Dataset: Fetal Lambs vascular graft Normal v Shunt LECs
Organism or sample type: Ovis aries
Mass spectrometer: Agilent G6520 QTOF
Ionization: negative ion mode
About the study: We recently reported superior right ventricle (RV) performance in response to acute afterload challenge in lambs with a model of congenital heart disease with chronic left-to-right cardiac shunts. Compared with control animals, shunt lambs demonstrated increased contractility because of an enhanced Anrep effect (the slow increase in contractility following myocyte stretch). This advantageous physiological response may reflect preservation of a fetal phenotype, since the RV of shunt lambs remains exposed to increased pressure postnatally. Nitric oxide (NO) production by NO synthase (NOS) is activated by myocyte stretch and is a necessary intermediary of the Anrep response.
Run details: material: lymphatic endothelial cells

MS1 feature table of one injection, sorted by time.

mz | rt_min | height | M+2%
301.910 | 10.23 | 1.9e3 | -
245.950 | 10.23 | 1.9e3 | -
265.936 | 10.25 | 2.8e3 | -
189.040 | 10.25 | 2.1e3 | -
221.017 | 10.25 | 1.8e3 | -
287.142 | 10.25 | 1.7e3 | -
160.911 | 10.25 | 1.5e3 | -
866.006 | 10.26 | 4.6e3 | -
207.976 | 10.26 | 3.6e3 | -
104.954 | 10.26 | 2.7e3 | -
252.947 | 10.26 | 2.4e3 | -
324.921 | 10.26 | 2.0e3 | -
275.963 | 10.26 | 1.9e3 | -
338.936 | 10.26 | 1.6e3 | -
209.973 | 10.26 | 1.5e3 | -
266.963 | 10.28 | 4.4e3 | -
334.950 | 10.28 | 3.4e3 | -
417.987 | 10.28 | 2.9e3 | -
416.953 | 10.28 | 2.9e3 | -
237.091 | 10.28 | 2.8e3 | -
406.921 | 10.28 | 1.4e3 | -
488.928 | 10.28 | 1.4e3 | -
428.018 | 10.30 | 4.3e3 | -
218.004 | 10.30 | 3.9e3 | -
510.020 | 10.30 | 3.5e3 | -
278.026 | 10.30 | 3.4e3 | -
300.008 | 10.30 | 3.3e3 | -
346.015 | 10.30 | 3.1e3 | -
194.990 | 10.30 | 2.9e3 | -
300.107 | 10.30 | 2.9e3 | -
498.957 | 10.30 | 2.8e3 | -
382.957 | 10.30 | 2.7e3 | -
580.958 | 10.30 | 2.6e3 | -
184.959 | 10.30 | 2.3e3 | -
207.007 | 10.30 | 2.0e3 | -
289.978 | 10.30 | 1.8e3 | -
335.985 | 10.30 | 1.7e3 | -
429.040 | 10.30 | 1.7e3 | -
496.001 | 10.30 | 1.6e3 | -
268.960 | 10.30 | 1.5e3 | -
433.997 | 10.30 | 1.4e3 | -
382.106 | 10.30 | 1.3e3 | -
267.992 | 10.30 | 1.3e3 | -
594.972 | 10.31 | 3.6e3 | -
499.988 | 10.31 | 2.7e3 | -
464.014 | 10.31 | 2.4e3 | -
674.013 | 10.31 | 2.2e3 | -
382.010 | 10.31 | 2.2e3 | -
350.963 | 10.31 | 2.2e3 | -
349.998 | 10.31 | 2.1e3 | -
1015.973 | 10.31 | 1.9e3 | -
702.926 | 10.31 | 1.8e3 | -
417.035 | 10.31 | 1.8e3 | -
372.926 | 10.31 | 1.6e3 | -
512.972 | 10.33 | 4.0e3 | -
198.975 | 10.33 | 2.8e3 | -
432.001 | 10.33 | 2.8e3 | -
443.057 | 10.33 | 2.6e3 | -
525.053 | 10.33 | 2.5e3 | -
592.016 | 10.33 | 2.4e3 | -
596.000 | 10.33 | 1.9e3 | -
581.990 | 10.33 | 1.7e3 | -
546.014 | 10.33 | 1.7e3 | -
514.970 | 10.33 | 1.6e3 | -
747.978 | 10.33 | 1.5e3 | -
453.983 | 10.33 | 1.4e3 | -
547.989 | 10.33 | 1.4e3 | -
688.029 | 10.35 | 3.8e3 | -
446.980 | 10.35 | 2.1e3 | -
677.998 | 10.35 | 1.9e3 | -
282.975 | 10.35 | 1.6e3 | -
596.969 | 10.35 | 1.6e3 | -
607.041 | 10.35 | 1.5e3 | -
634.941 | 10.35 | 1.4e3 | -
934.921 | 10.35 | 1.3e3 | -
1010.975 | 10.35 | 1.3e3 | -
651.975 | 10.35 | 1.2e3 | -
608.988 | 10.36 | 3.8e3 | -
478.029 | 10.36 | 3.5e3 | -
514.001 | 10.36 | 2.6e3 | -
629.991 | 10.36 | 2.2e3 | -
784.022 | 10.36 | 2.1e3 | -
528.981 | 10.36 | 1.8e3 | -
665.988 | 10.36 | 1.8e3 | -
583.990 | 10.36 | 1.4e3 | -
396.025 | 10.38 | 4.3e3 | -
364.980 | 10.38 | 2.5e3 | -
690.987 | 10.38 | 2.4e3 | -
1040.021 | 10.38 | 2.3e3 | -
864.960 | 10.38 | 2.2e3 | -
560.030 | 10.38 | 2.1e3 | -
850.950 | 10.38 | 2.0e3 | -
1052.968 | 10.38 | 2.0e3 | -
320.975 | 10.38 | 1.9e3 | -
402.983 | 10.38 | 1.9e3 | -
840.943 | 10.38 | 1.6e3 | -
880.984 | 10.38 | 1.5e3 | -
798.941 | 10.38 | 1.5e3 | -
733.970 | 10.38 | 1.5e3 | -
1014.925 | 10.38 | 1.5e3 | -
702.041 | 10.40 | 4.4e3 | -
676.963 | 10.40 | 2.8e3 | -
725.999 | 10.40 | 2.6e3 | -
946.951 | 10.40 | 2.2e3 | -
758.956 | 10.40 | 1.9e3 | -
938.930 | 10.40 | 1.5e3 | -
960.960 | 10.40 | 1.4e3 | -
866.962 | 10.40 | 1.4e3 | -
847.954 | 10.40 | 1.3e3 | -
1042.945 | 10.40 | 1.2e3 | -
644.003 | 10.41 | 3.0e3 | -
386.944 | 10.41 | 2.6e3 | -
471.026 | 10.41 | 2.3e3 | -
878.986 | 10.41 | 1.8e3 | -
479.999 | 10.41 | 1.8e3 | -
716.949 | 10.41 | 1.5e3 | -
691.978 | 10.41 | 1.5e3 | -
1028.943 | 10.41 | 1.5e3 | -
504.958 | 10.41 | 1.4e3 | -
913.947 | 10.41 | 1.4e3 | -
971.976 | 10.41 | 1.3e3 | -
948.927 | 10.41 | 1.3e3 | -
797.012 | 10.43 | 2.9e3 | -
716.019 | 10.43 | 2.1e3 | -
779.995 | 10.43 | 1.7e3 | -
692.949 | 10.43 | 1.5e3 | -
686.999 | 10.45 | 4.3e3 | -
807.985 | 10.45 | 2.8e3 | -
832.940 | 10.45 | 1.8e3 | -
784.931 | 10.45 | 1.6e3 | -
866.948 | 10.45 | 1.5e3 | -
875.970 | 10.45 | 1.4e3 | -
868.929 | 10.45 | 1.3e3 | -
610.964 | 10.45 | 1.3e3 | -
1134.966 | 10.45 | 1.3e3 | -
970.982 | 10.46 | 3.6e3 | -
797.019 | 10.46 | 3.5e3 | -
749.951 | 10.46 | 1.5e3 | -
726.943 | 10.46 | 1.4e3 | -
388.953 | 10.46 | 1.4e3 | -
876.936 | 10.46 | 1.3e3 | -
783.001 | 10.48 | 3.8e3 | -
902.999 | 10.48 | 3.5e3 | -
346.019 | 10.48 | 2.3e3 | -
984.985 | 10.48 | 2.2e3 | -
1052.974 | 10.48 | 2.2e3 | -
754.961 | 10.48 | 2.0e3 | -
658.958 | 10.48 | 1.9e3 | -
878.972 | 10.48 | 1.6e3 | -
300.966 | 10.48 | 1.3e3 | -
562.974 | 10.48 | 1.3e3 | -
493.994 | 10.50 | 2.4e3 | -
854.932 | 10.50 | 1.8e3 | -
222.937 | 10.50 | 1.7e3 | -
697.982 | 10.50 | 1.7e3 | -
793.963 | 10.50 | 1.5e3 | -
615.985 | 10.50 | 1.4e3 | -
914.925 | 10.50 | 1.3e3 | -
888.983 | 10.51 | 4.5e3 | -
552.035 | 10.51 | 3.9e3 | -
1038.959 | 10.51 | 1.9e3 | -
946.939 | 10.51 | 1.8e3 | -
857.943 | 10.51 | 1.8e3 | -
1076.940 | 10.51 | 1.7e3 | -
822.943 | 10.51 | 1.7e3 | -
1062.931 | 10.51 | 1.7e3 | -
821.984 | 10.51 | 1.5e3 | -
871.927 | 10.51 | 1.4e3 | -
918.919 | 10.51 | 1.4e3 | -
960.933 | 10.51 | 1.3e3 | -
794.937 | 10.51 | 1.3e3 | -
876.927 | 10.51 | 1.3e3 | -
672.972 | 10.53 | 2.4e3 | -
471.028 | 10.53 | 1.7e3 | -
760.934 | 10.53 | 1.5e3 | -
978.939 | 10.53 | 1.5e3 | -
835.924 | 10.53 | 1.3e3 | -
886.921 | 10.53 | 1.3e3 | -
842.934 | 10.55 | 1.9e3 | -
702.014 | 10.55 | 1.8e3 | -
749.937 | 10.55 | 1.6e3 | -
1018.906 | 10.55 | 1.6e3 | -
928.941 | 10.55 | 1.6e3 | -
219.856 | 10.55 | 1.3e3 | -
1168.897 | 10.55 | 1.3e3 | -
778.978 | 10.56 | 4.6e3 | -
456.020 | 10.56 | 3.6e3 | -
926.961 | 10.56 | 2.6e3 | -
620.025 | 10.56 | 2.4e3 | -
690.950 | 10.56 | 2.1e3 | -
855.962 | 10.56 | 2.1e3 | -
60.017 | 10.56 | 2.0e3 | -
739.991 | 10.56 | 2.0e3 | -
1004.910 | 10.56 | 1.8e3 | -
702.952 | 10.56 | 1.6e3 | -
836.947 | 10.56 | 1.5e3 | -
770.939 | 10.56 | 1.5e3 | -
470.958 | 10.56 | 1.4e3 | -
775.942 | 10.56 | 1.3e3 | -
881.925 | 10.56 | 1.3e3 | -
